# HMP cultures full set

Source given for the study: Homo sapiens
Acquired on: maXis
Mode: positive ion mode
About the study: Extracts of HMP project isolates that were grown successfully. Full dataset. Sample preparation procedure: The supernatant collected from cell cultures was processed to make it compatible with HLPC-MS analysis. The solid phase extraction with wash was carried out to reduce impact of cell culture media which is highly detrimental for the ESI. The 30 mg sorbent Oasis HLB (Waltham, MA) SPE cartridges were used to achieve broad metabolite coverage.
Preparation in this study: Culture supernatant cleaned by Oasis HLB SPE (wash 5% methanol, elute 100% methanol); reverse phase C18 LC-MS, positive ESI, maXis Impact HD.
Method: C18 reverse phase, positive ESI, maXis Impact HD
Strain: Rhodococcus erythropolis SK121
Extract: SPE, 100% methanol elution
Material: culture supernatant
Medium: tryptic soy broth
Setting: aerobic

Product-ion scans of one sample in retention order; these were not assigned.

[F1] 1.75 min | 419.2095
# m/z	intensità
136.071	100.0
86.088	39.5
227.114	32.5
271.156	18.8
359.167	14.1
269.110	14.0
287.178	13.2
119.042	12.4
217.115	10.9
110.063	10.6
229.119	8.8
129.096	7.6
106.044	7.2
209.099	6.8
215.135	6.8
91.046	6.7
201.123	6.3
84.036	6.2
183.118	6.1
212.098	6.0
251.100	5.9
102.049	5.7
342.138	5.6
185.089	5.3
300.129	5.3
171.073	5.1
419.213	5.1
196.059	4.9
113.063	4.8
150.046	4.8
187.106	4.8
410.201	4.8
195.111	4.7
137.074	4.4
230.113	4.3
165.099	4.3

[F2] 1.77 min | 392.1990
# m/z	intensità
245.114	100.0
86.089	72.6
244.126	72.5
84.072	59.7
217.129	53.5
120.075	52.5
173.090	37.5
129.099	34.5
84.037	18.7
147.074	17.3
110.065	17.2
226.117	14.6
246.116	14.6
245.187	12.7
233.161	8.2
197.128	8.1
102.046	8.0
199.105	7.8
144.070	7.7
244.098	7.4
251.144	7.2
276.158	7.0
156.073	6.9
116.065	6.8
227.099	6.7
147.110	6.5
85.077	6.3
130.046	6.0
148.055	6.0
209.089	6.0
198.120	5.9
320.158	5.9
136.071	5.7
166.046	5.6
166.085	5.6
169.095	5.5

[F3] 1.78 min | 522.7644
# m/z	intensità
332.144	100.0
86.089	83.9
129.098	36.8
84.074	27.8
242.150	18.7
472.240	18.3
148.056	18.1
356.185	17.9
522.766	17.2
333.147	15.1
240.132	15.0
185.088	13.6
235.093	12.7
217.081	11.9
239.152	11.4
131.112	11.2
157.092	9.9
225.121	9.7
520.240	9.6
406.227	9.2
391.722	8.9
120.075	8.5
357.187	8.2
513.758	7.8
84.036	7.0
444.245	6.8
521.239	6.8
405.725	6.6
343.196	6.5
130.045	6.2
116.070	5.7
127.082	5.6
102.048	5.6
132.116	5.2
213.118	5.1
314.135	5.1

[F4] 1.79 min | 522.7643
# m/z	intensità
332.145	100.0
86.089	74.7
129.097	31.6
148.057	31.6
84.074	31.2
185.088	24.6
242.148	21.3
472.242	21.1
522.762	19.0
131.114	18.9
235.089	18.2
240.131	17.8
356.184	16.3
84.037	14.7
333.146	14.1
513.761	12.8
391.724	12.3
239.149	11.8
102.048	11.0
130.045	10.7
314.132	10.5
520.247	10.5
225.122	10.5
449.234	9.9
405.720	9.1
356.687	9.0
157.093	8.6
139.080	8.6
392.220	8.5
514.253	8.0
87.091	7.4
369.172	6.8
344.145	6.4
514.761	6.0
258.145	5.6
373.170	5.4

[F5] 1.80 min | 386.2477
# m/z	intensità
286.175	100.0
110.065	78.2
363.176	61.3
197.126	39.5
315.152	34.9
183.146	27.3
155.089	26.7
217.116	26.6
266.124	26.0
101.065	25.0
86.089	22.7
211.143	20.2
169.130	18.0
363.677	17.3
259.134	17.0
287.179	17.0
296.160	16.0
84.037	15.0
189.120	14.7
310.212	12.6
386.247	11.5
249.097	10.5
207.121	10.0
314.169	9.2
235.117	9.1
199.105	8.0
301.155	7.4
181.096	6.1
237.124	5.8
270.815	5.8
364.180	5.4
198.128	5.1
176.080	4.4
213.121	4.3
166.057	4.2
111.069	4.0

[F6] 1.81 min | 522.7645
# m/z	intensità
332.145	100.0
86.090	74.2
148.057	30.0
242.150	25.6
235.090	23.9
522.764	21.4
356.188	21.1
472.239	20.7
129.097	18.2
84.074	16.6
185.089	16.1
131.114	15.5
240.134	12.5
333.148	11.7
391.723	11.1
513.758	10.9
405.719	10.8
314.133	9.8
356.687	8.7
84.037	8.3
225.122	7.4
102.049	7.1
514.260	6.4
449.238	6.0
157.092	6.0
130.045	5.9
239.149	5.2
357.192	5.1
214.149	4.9
392.231	4.8
520.256	4.8
213.121	4.6
406.222	4.5
473.240	4.5
457.219	4.0
449.740	3.7

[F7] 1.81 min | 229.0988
# m/z	intensità
181.094	100.0
229.099	50.7
125.065	37.5
153.098	10.4
182.095	8.1
212.034	5.3
84.037	4.2
153.063	3.7
126.067	3.4

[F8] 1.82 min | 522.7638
# m/z	intensità
332.145	100.0
86.089	67.2
148.056	31.3
129.097	27.2
84.073	27.1
242.148	24.3
235.090	23.9
522.767	19.2
356.187	19.1
185.090	17.2
472.242	16.1
131.112	16.0
240.134	16.0
84.037	15.2
333.148	12.5
513.759	11.6
391.722	10.6
314.135	10.0
157.093	9.5
102.050	7.1
520.255	6.7
130.044	6.6
357.193	6.4
225.123	6.3
405.716	6.0
392.230	5.9
217.080	5.6
466.225	5.6
473.238	5.5
239.146	5.5
343.200	5.5
449.234	5.1
406.217	5.1
514.261	5.1
139.081	4.8
435.240	4.6

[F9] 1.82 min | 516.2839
# m/z	intensità
288.190	100.0
86.089	71.8
171.110	26.8
175.104	21.6
289.194	13.8
129.097	8.1
118.080	8.0
244.129	6.8
329.179	4.7
345.178	4.7
87.092	3.7

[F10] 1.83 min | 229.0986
# m/z	intensità
181.094	100.0
229.099	55.3
125.065	22.7
182.097	7.7
153.098	7.1

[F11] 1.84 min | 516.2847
# m/z	intensità
288.191	100.0
86.089	59.1
171.109	22.7
289.193	15.5
175.105	14.9
118.081	10.9
244.128	6.3
129.097	5.8
345.176	5.1
329.181	4.1
87.092	3.2

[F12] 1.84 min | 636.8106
# m/z	intensità
522.764	100.0
523.266	41.4
332.145	26.7
86.089	23.0
523.769	11.5
129.097	11.3
513.760	9.5
242.150	9.4
240.135	6.4
131.111	6.2
84.073	5.7
514.264	5.2
235.091	4.8
341.180	4.6
239.150	4.5
185.093	4.4
148.054	4.1
245.073	4.1
405.724	3.8
431.216	3.1
217.077	3.1
213.121	3.1
244.129	3.0

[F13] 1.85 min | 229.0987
# m/z	intensità
181.094	100.0
229.099	55.8
125.065	23.4
182.097	6.7
153.098	6.6

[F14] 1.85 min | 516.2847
# m/z	intensità
288.191	100.0
86.089	57.3
171.110	23.4
175.105	18.3
289.194	12.9
118.081	9.4
129.097	7.0
244.129	5.7
345.175	5.5
329.185	3.7
87.093	3.5
143.113	3.1

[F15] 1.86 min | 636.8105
# m/z	intensità
522.764	100.0
523.266	44.1
332.144	26.4
523.767	18.3
86.089	17.1
242.149	12.5
513.758	9.9
84.073	8.4
213.119	6.3
240.135	6.2
514.260	6.1
148.056	5.9
449.234	5.9
131.114	5.7
185.089	5.1
235.091	4.5
341.180	4.3
129.098	4.0
157.093	3.9
634.313	3.9
244.130	3.9
333.149	3.8
245.076	3.6
614.316	3.4
225.123	3.4
373.169	3.2
405.728	3.1
214.153	3.1
472.240	3.0
524.271	3.0

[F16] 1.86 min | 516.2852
# m/z	intensità
288.191	100.0
86.089	40.9
171.109	23.2
175.105	16.2
289.194	13.9
244.128	7.8
118.081	6.4
129.097	5.1
345.179	4.9
87.092	3.3

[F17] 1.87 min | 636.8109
# m/z	intensità
522.762	100.0
523.266	55.9
332.146	33.6
86.090	32.3
129.098	21.0
513.758	15.4
523.769	11.3
84.073	10.8
244.128	10.6
148.055	10.3
235.092	9.6
373.174	8.7
341.182	8.5
213.127	6.8
333.148	6.5
472.239	6.4
131.114	5.7
514.257	5.7
102.049	5.2
288.192	5.0
635.306	4.4
84.036	4.4
147.073	4.4
350.199	4.3
240.129	4.3
351.169	3.9
187.111	3.8
405.726	3.6
239.152	3.5
314.135	3.5
406.227	3.5
242.143	3.3
342.190	3.3
505.248	3.3
247.114	3.2
555.289	3.1

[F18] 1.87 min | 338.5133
# m/z	intensità
110.066	100.0
244.165	67.6
84.072	30.7
226.131	28.0
120.074	25.1
104.047	24.3
240.123	22.8
129.096	20.9
266.159	17.3
247.132	16.8
312.151	16.4
198.103	14.8
130.079	14.4
313.155	13.1
274.153	12.2
147.108	12.1
181.127	11.2
93.038	10.8
226.156	10.6
116.063	10.3
139.117	10.2
231.126	10.1
217.132	9.4
168.106	9.2
83.047	7.9
130.052	7.9
245.130	7.5
218.137	7.4
203.118	7.3
229.107	7.0
245.158	6.7
86.089	6.6
190.089	6.5
184.103	6.4
187.107	6.4
250.134	6.4

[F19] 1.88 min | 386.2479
# m/z	intensità
286.175	100.0
110.065	69.0
363.177	43.8
197.126	37.0
183.146	34.2
155.088	28.7
315.152	23.4
266.125	22.0
217.116	21.5
86.089	20.9
84.037	19.5
211.141	18.6
287.178	16.0
169.131	14.7
101.065	14.5
363.676	12.2
259.132	11.9
189.121	10.4
296.159	10.3
386.250	10.0
249.097	8.9
235.119	7.6
310.211	7.4
166.057	6.8
314.173	6.6
207.120	6.6
237.123	5.6
98.053	5.5
199.103	5.4
267.128	4.6
83.053	4.6
349.181	4.6
181.095	4.3
364.184	4.2
301.151	4.1
198.130	4.1

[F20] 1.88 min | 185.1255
# m/z	intensità
185.125	100.0
86.089	51.3
157.130	24.2
140.102	12.9
112.106	11.4
114.084	9.2
158.131	3.5
84.071	3.4
87.090	3.4
128.055	3.2
141.134	3.2
91.046	2.7
167.113	2.2
106.031	2.0
137.033	2.0
84.954	2.0
162.099	1.9
98.078	1.8
148.942	1.8
148.963	1.7
168.081	1.7
163.937	1.6
97.056	1.5
156.068	1.5

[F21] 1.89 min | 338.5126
# m/z	intensità
110.066	100.0
244.165	87.8
84.073	39.2
129.097	31.9
147.110	20.6
226.152	18.7
120.075	18.1
312.151	17.9
130.081	17.2
245.168	16.0
84.037	15.2
155.089	15.1
184.106	15.1
217.129	15.0
240.122	13.1
226.130	12.5
180.070	12.2
266.161	12.2
83.051	12.1
245.126	12.0
274.152	12.0
86.087	11.6
104.046	11.0
249.135	8.9
139.122	8.6
246.164	8.6
298.151	7.8
85.078	7.2
185.094	7.1
313.187	7.1
247.132	6.9
250.128	6.9
167.116	6.7
177.101	6.6
320.165	6.5
111.071	6.4

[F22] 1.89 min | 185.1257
# m/z	intensità
185.126	100.0
86.089	29.1
157.130	14.7
140.102	10.3
112.107	7.2
114.085	4.3
87.094	2.7
128.054	1.7
161.038	1.1

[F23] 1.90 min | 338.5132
# m/z	intensità
110.065	100.0
244.164	93.0
84.073	38.3
226.127	32.5
129.097	30.2
147.108	26.0
217.132	21.5
240.124	19.3
120.075	14.7
130.082	14.3
312.152	12.4
320.165	11.0
298.155	10.8
84.036	10.5
245.149	10.5
245.170	10.3
104.047	10.2
266.159	10.1
83.053	9.3
248.145	8.8
116.065	8.5
167.113	8.0
245.127	7.7
274.153	7.5
155.085	6.6
249.124	6.6
123.049	6.2
134.066	6.2
111.069	6.1
313.185	6.0
101.099	5.7
198.096	5.7
336.157	4.9
138.066	4.8
121.035	4.6

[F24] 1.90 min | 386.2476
# m/z	intensità
286.175	100.0
110.065	92.9
363.178	55.3
183.146	35.7
197.125	32.0
266.123	30.1
315.151	28.6
155.089	28.1
86.089	25.0
217.116	22.8
363.679	20.0
169.130	19.7
84.037	19.6
189.122	17.5
101.064	17.1
235.116	16.4
211.142	15.1
386.247	15.1
287.178	14.9
259.135	13.6
296.160	13.3
249.097	13.3
310.212	11.0
199.103	9.3
364.180	8.7
237.124	8.1
207.121	7.7
111.068	7.4
314.169	7.2
301.157	6.2
270.813	5.4
184.147	5.3
166.058	5.3
300.145	5.2
191.078	5.2
252.165	4.6

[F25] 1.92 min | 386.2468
# m/z	intensità
286.175	100.0
110.066	67.2
363.177	61.3
315.153	38.9
183.146	33.2
155.089	32.2
217.116	29.2
266.124	28.5
197.125	27.0
86.089	24.9
101.064	19.9
84.037	18.5
211.141	17.3
169.129	16.4
296.160	15.6
287.179	15.0
259.134	14.8
363.678	14.7
249.098	11.7
189.119	11.4
235.119	11.1
386.249	10.2
207.121	8.9
314.170	8.9
310.214	8.9
364.180	8.5
270.817	6.5
199.104	6.4
237.125	6.2
198.127	6.1
301.156	5.3
349.184	5.0
111.068	4.9
181.095	4.2
271.152	4.1
102.050	4.0

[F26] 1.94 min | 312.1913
# m/z	intensità
139.118	100.0
195.112	54.2
167.113	47.5
197.125	23.2
84.038	15.9
86.088	14.1
122.095	13.2
196.111	12.6
284.196	9.1
129.096	8.6
83.054	7.3
90.048	6.8
185.078	6.0
168.116	5.2
211.134	5.2
96.081	4.8
265.088	4.4
245.125	4.3
266.125	4.3
240.100	4.2
84.076	4.0
294.174	4.0
212.012	3.8
283.174	3.8
82.055	3.7
110.091	3.5
159.091	3.5
95.044	3.4
110.059	3.4
298.107	3.4
213.114	3.3
99.047	3.2
136.078	3.2
225.123	3.2
139.087	3.1
154.082	3.1

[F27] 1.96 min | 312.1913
# m/z	intensità
139.119	100.0
195.110	62.9
167.114	43.3
86.089	25.6
197.126	24.3
196.114	19.6
153.098	18.5
84.038	15.5
122.091	15.5
83.052	14.4
284.199	14.1
84.073	9.5
169.127	9.5
230.081	9.3
83.080	8.7
129.095	8.5
110.063	8.2
277.115	8.1
101.098	8.0
90.048	7.8
120.077	7.0
241.128	7.0
110.046	6.7
298.124	6.5
178.091	6.0
168.112	5.9
140.118	5.4
111.086	5.1
110.092	4.7
184.006	4.5
293.173	4.5
290.100	4.4
97.038	4.3
163.017	4.3
185.146	4.3
133.054	4.1

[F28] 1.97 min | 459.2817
# m/z	intensità
247.127	100.0
213.159	78.1
185.161	47.3
86.089	43.9
312.228	21.0
167.076	20.0
102.048	15.6
419.718	14.1
459.283	14.0
201.085	12.9
148.057	12.1
214.161	11.8
360.212	10.2
215.140	9.1
84.074	8.7
215.080	8.5
378.861	7.7
136.075	7.0
248.132	6.9
420.224	6.0
130.046	5.6
243.078	5.6
314.169	5.5
283.150	5.3
243.136	5.1
101.064	5.1
147.072	5.0
405.723	5.0
120.075	4.8
186.165	4.7
249.096	4.7
150.055	4.4
219.096	4.4
129.096	4.4
217.114	4.1
311.127	4.1

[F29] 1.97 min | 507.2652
# m/z	intensità
507.266	100.0
110.066	42.5
120.076	23.7
244.164	22.1
263.138	18.7
84.073	16.4
116.065	10.2
266.158	9.4
129.098	9.1
227.106	7.9
86.090	7.5
407.228	6.8
310.179	6.5
256.125	6.4
377.200	5.8
84.037	5.6
207.107	5.3
213.121	5.1
264.140	5.1
437.202	5.1
407.197	5.1
136.074	4.6
141.095	4.4
150.055	4.4
130.084	4.3
138.051	4.3
245.147	4.1
314.169	4.1
133.055	3.6
169.092	3.6
185.088	3.6
420.206	3.6
504.245	3.6
403.202	3.5
228.107	3.4
326.174	3.3

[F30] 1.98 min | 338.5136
# m/z	intensità
244.164	100.0
110.065	72.0
84.074	34.1
226.127	27.7
147.109	22.7
129.098	20.6
240.125	19.4
217.131	13.9
130.082	12.7
312.152	12.4
120.076	11.7
266.160	11.2
245.166	10.8
274.153	10.3
184.105	9.5
226.153	9.3
298.155	9.0
104.046	8.6
245.127	8.5
198.103	8.1
115.080	7.9
250.128	6.6
320.165	6.3
248.151	6.3
155.089	5.9
313.189	5.2
111.068	4.7
227.134	4.6
102.048	4.4
116.065	4.2
83.054	3.7
84.038	3.7
247.132	3.5
288.150	3.5

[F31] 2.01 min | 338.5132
# m/z	intensità
244.164	100.0
110.065	66.1
84.073	31.1
226.126	27.2
129.097	23.1
240.125	22.4
147.108	21.6
312.152	15.3
217.131	14.3
130.082	13.9
274.154	13.1
245.166	12.6
298.154	11.6
120.076	11.5
266.161	11.1
245.127	11.1
104.047	10.6
184.106	10.3
226.152	9.8
115.082	7.4
198.103	7.3
250.127	7.0
248.149	5.5
155.088	5.5
116.066	5.1
320.166	4.5
175.099	4.4
313.187	4.4
111.067	4.1
101.100	4.0
84.036	4.0
231.122	3.6
247.133	3.4

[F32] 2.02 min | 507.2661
# m/z	intensità
507.265	100.0
110.065	49.5
244.163	29.4
129.099	10.5
86.089	8.2
226.153	8.2
84.074	7.9
120.076	6.9
314.172	6.2
420.217	6.1
266.161	5.8
371.690	4.8
102.049	4.6
245.168	4.6
84.037	4.5
147.107	4.2
395.197	4.2
217.126	4.0
266.123	3.9
438.743	3.8
229.113	3.7
197.128	3.4
111.067	3.4
115.080	3.0
377.197	2.9
148.058	2.8
247.128	2.8
310.172	2.8
101.063	2.7
195.104	2.7
227.105	2.7
419.727	2.7
136.072	2.6
203.102	2.6
407.192	2.6
138.064	2.5

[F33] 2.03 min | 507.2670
# m/z	intensità
507.264	100.0
110.065	49.8
244.165	26.2
129.097	13.0
266.159	10.1
84.074	9.6
314.170	6.8
197.125	6.5
111.068	5.8
147.109	5.4
102.049	5.2
377.189	5.1
148.058	4.5
130.080	4.2
420.218	4.1
244.125	4.1
245.169	4.1
155.091	4.0
217.132	3.8
488.291	3.7
419.718	3.7
120.073	3.7
86.089	3.5
248.146	3.3
138.059	3.2
116.065	3.0
385.689	2.8
434.216	2.7
226.153	2.7
83.054	2.6
498.254	2.6
181.097	2.5
263.139	2.5
395.206	2.5
420.718	2.5
439.239	2.5

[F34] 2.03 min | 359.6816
# m/z	intensità
315.176	100.0
272.135	96.7
106.044	45.0
188.090	41.7
86.089	39.6
227.115	36.8
104.047	29.9
183.120	25.4
200.143	25.0
116.067	22.7
150.054	22.1
84.036	19.8
112.081	17.6
255.107	17.4
129.098	16.8
110.065	16.4
115.081	16.4
84.075	15.8
213.089	15.0
120.076	14.6
293.158	13.8
151.082	13.7
181.099	13.2
316.176	12.6
175.127	12.5
202.086	12.5
156.073	11.3
316.146	10.7
209.096	10.2
228.106	9.9
245.130	9.9
221.099	9.8
217.143	9.2
251.122	8.9
157.110	8.6
358.171	8.6

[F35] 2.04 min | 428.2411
# m/z	intensità
197.121	100.0
244.122	65.4
169.126	41.6
86.087	32.0
203.097	32.0
296.188	31.0
155.111	26.5
428.241	24.8
133.054	17.7
98.086	17.5
315.158	16.3
232.124	14.8
141.130	14.1
198.125	13.6
112.103	10.9
183.106	10.9
330.194	10.1
183.143	9.7
110.064	8.2
268.197	8.0
147.067	7.7
297.197	6.8
411.215	6.3
136.066	5.9
186.118	5.9
170.126	5.4
84.034	5.3
129.094	5.3
148.052	5.3
130.044	5.1
338.837	5.1
156.111	5.0
169.089	4.1
102.047	4.0
211.137	4.0
244.161	4.0

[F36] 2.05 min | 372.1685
# m/z	intensità
148.053	100.0
197.122	75.5
86.087	41.1
84.035	36.1
102.045	33.4
225.115	22.7
130.043	19.2
110.063	11.4
261.139	9.6
149.059	9.3
129.095	8.0
116.064	7.5
195.144	6.1
84.071	6.0
198.131	5.7
243.116	5.4
120.056	5.2
272.162	4.7
314.168	4.7
215.136	4.0
136.070	3.9
166.050	3.9
227.126	3.5
130.021	3.5
147.069	3.5
156.091	3.4
169.087	3.4
129.055	3.3
257.149	3.3
169.121	3.2
165.131	3.2
104.042	3.1
131.039	3.0

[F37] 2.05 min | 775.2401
# m/z	intensità
775.240	100.0
677.267	32.3
658.166	31.3
264.093	15.5
447.215	14.6
254.108	13.4
233.086	13.3
431.151	13.3
678.269	12.2
282.101	11.5
229.112	11.0
428.079	9.6
171.069	9.4
576.290	8.9
104.045	8.8
143.074	8.2
261.082	8.1
330.106	7.4
238.075	6.5
153.057	6.5
417.185	6.2
659.259	6.2
757.232	6.2
272.115	6.0
102.046	5.8
183.138	5.8
640.158	5.6
256.089	5.5
116.063	5.5
507.264	5.4
328.215	5.3
576.797	5.0
659.168	4.9
560.189	4.8
188.069	4.7
181.053	4.6

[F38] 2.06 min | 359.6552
# m/z	intensità
272.114	100.0
315.156	65.9
183.133	60.7
106.036	54.2
183.108	41.8
188.077	33.7
86.082	31.9
104.040	24.8
84.066	21.5
202.077	18.2
213.071	16.7
200.132	16.7
88.025	15.9
110.055	14.5
129.087	14.5
316.154	13.3
185.080	12.4
227.094	11.4
245.108	10.5
181.081	10.4
211.129	9.4
293.137	9.4
255.093	9.2
195.057	9.0
312.135	9.0
273.113	8.8
268.107	8.5
140.072	7.9
136.058	7.8
157.087	7.7
213.108	7.4
116.059	7.2
217.111	7.0
358.150	6.9
120.070	6.7
112.070	6.6

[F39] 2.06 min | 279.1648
# m/z	intensità
116.057	100.0
129.087	63.6
84.068	40.6
86.082	38.4
230.132	21.9
84.031	18.6
208.143	11.2
256.148	9.8
117.059	9.6
199.136	7.7
143.103	7.2
183.134	6.7
130.092	6.4
232.098	6.0
185.147	5.3
270.155	5.1
87.087	5.1
110.057	4.9
212.126	4.6
231.094	4.3
213.145	4.0
127.075	3.8
120.070	3.6
228.154	3.4
210.143	3.4
235.093	3.4
169.117	3.3
195.094	3.3
248.153	3.2
130.045	3.1
269.144	3.1

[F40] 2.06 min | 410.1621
# m/z	intensità
201.107	100.0
213.105	62.8
182.064	17.8
229.099	17.2
86.083	16.2
156.087	13.2
136.060	11.0
324.175	10.8
202.112	7.2
110.056	6.6
372.196	5.7
214.108	5.1
230.115	4.4
165.038	4.1
116.057	3.8
390.197	3.6
84.066	3.5
339.159	3.4
195.096	3.1
142.070	3.0
